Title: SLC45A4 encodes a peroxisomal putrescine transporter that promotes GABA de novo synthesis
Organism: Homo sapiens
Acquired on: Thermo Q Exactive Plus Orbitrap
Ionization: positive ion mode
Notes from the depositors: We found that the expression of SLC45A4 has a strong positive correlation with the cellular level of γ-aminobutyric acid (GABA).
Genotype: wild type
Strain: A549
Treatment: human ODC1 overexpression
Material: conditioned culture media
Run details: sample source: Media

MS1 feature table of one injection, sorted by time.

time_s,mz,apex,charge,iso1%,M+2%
268,195.149,3.8e4,-,-,-
268,257.100,1.8e5,-,-,-
268,202.144,5.1e4,-,-,-
268,184.133,4.4e4,-,-,-
268,207.159,8.8e4,-,-,-
268,153.103,5.6e4,-,-,-
268,97.065,3.8e4,-,-,-
269,555.924,7.7e4,-,-,-
269,264.253,5.4e4,-,-,-
269,550.874,1.7e5,-,-,-
269,156.138,1.3e5,-,-,-
269,529.886,8.8e4,-,-,-
269,509.846,8.4e4,-,-,-
269,567.902,6.4e4,-,-,-
269,89.116,5.7e4,-,-,-
269,591.851,5.1e4,-,-,-
269,238.165,5.0e4,-,-,-
269,174.113,4.7e4,-,-,-
269,158.190,4.6e4,-,-,-
269,378.129,4.1e4,-,-,-
269,400.254,3.9e4,-,-,-
269,182.102,3.8e4,-,-,-
270,419.315,8.2e4,-,-,-
270,267.195,5.6e4,-,-,-
270,268.175,4.6e4,-,-,-
270,524.863,4.3e4,-,-,-
270,680.480,4.2e4,-,-,-
270,169.126,5.7e4,-,-,-
270,306.264,4.5e4,-,-,-
270,291.253,4.1e4,-,-,-
270,217.107,1.6e5,-,-,-
270,148.097,1.1e5,-,-,-
270,164.079,6.3e4,-,-,-
270,181.134,5.2e4,-,-,-
270,182.139,4.9e4,-,-,-
270,126.066,4.7e4,-,-,-
270,282.118,4.3e4,-,-,-
270,256.154,4.0e4,-,-,-
270,247.154,3.9e4,-,-,-
271,235.118,6.5e4,-,-,-
271,116.046,4.9e4,-,-,-
271,172.097,4.6e4,-,-,-
271,247.227,4.6e4,-,-,-
271,153.077,3.9e4,-,-,-
271,135.003,8.4e4,-,-,-
271,209.129,4.3e4,-,-,-
271,173.129,9.6e4,-,-,-
271,245.095,7.0e4,-,-,-
271,130.061,5.3e4,-,-,-
271,309.217,5.0e4,-,-,-
271,363.228,4.7e4,-,-,-
271,169.977,4.4e4,-,-,-
271,191.128,4.2e4,-,-,-
271,243.083,3.8e4,-,-,-
272,133.099,6.2e4,-,-,-
272,226.144,6.6e4,-,-,-
272,158.118,8.9e4,-,-,-
272,214.253,4.3e4,-,-,-
272,123.081,3.8e4,-,-,-
273,253.128,1.9e5,-,-,-
273,244.998,9.2e4,-,-,-
273,237.144,8.7e4,-,-,-
273,185.081,5.3e4,-,-,-
273,278.211,4.5e4,-,-,-
273,198.113,4.5e4,-,-,-
273,167.107,4.3e4,-,-,-
273,581.918,1.8e5,1,29,-
273,605.866,1.1e5,-,-,-
273,584.917,8.7e4,-,-,-
273,559.920,7.9e4,-,-,-
273,601.946,6.5e4,-,-,-
273,524.863,5.0e4,-,-,-
273,284.185,4.5e4,-,-,-
273,573.911,4.9e4,-,-,-
273,644.951,4.8e4,-,-,-
273,271.158,4.8e4,-,-,-
273,627.921,4.5e4,-,-,-
273,482.405,4.2e4,-,-,-
274,267.144,4.2e4,-,-,-
274,213.160,3.8e4,-,-,-
274,243.064,4.5e4,-,-,-
274,188.092,4.1e4,-,-,-
274,121.065,3.9e4,-,-,-
275,379.070,6.7e4,-,-,-
275,174.149,3.9e4,-,-,-
275,357.088,2.1e5,1,19,-
275,606.870,6.8e4,-,-,-
275,328.211,4.6e4,-,-,-
275,222.113,3.8e4,-,-,-
276,289.101,5.2e4,-,-,-
276,415.278,3.8e4,-,-,-
276,186.113,4.4e4,-,-,-
277,200.034,4.5e4,-,-,-
277,317.209,4.1e4,-,-,-
278,512.895,6.1e4,-,-,-
278,177.112,4.9e4,-,-,-
278,556.886,3.9e4,-,-,-
278,555.890,1.0e5,-,-,-
278,619.882,8.0e4,-,-,-
278,593.938,6.7e4,-,-,-
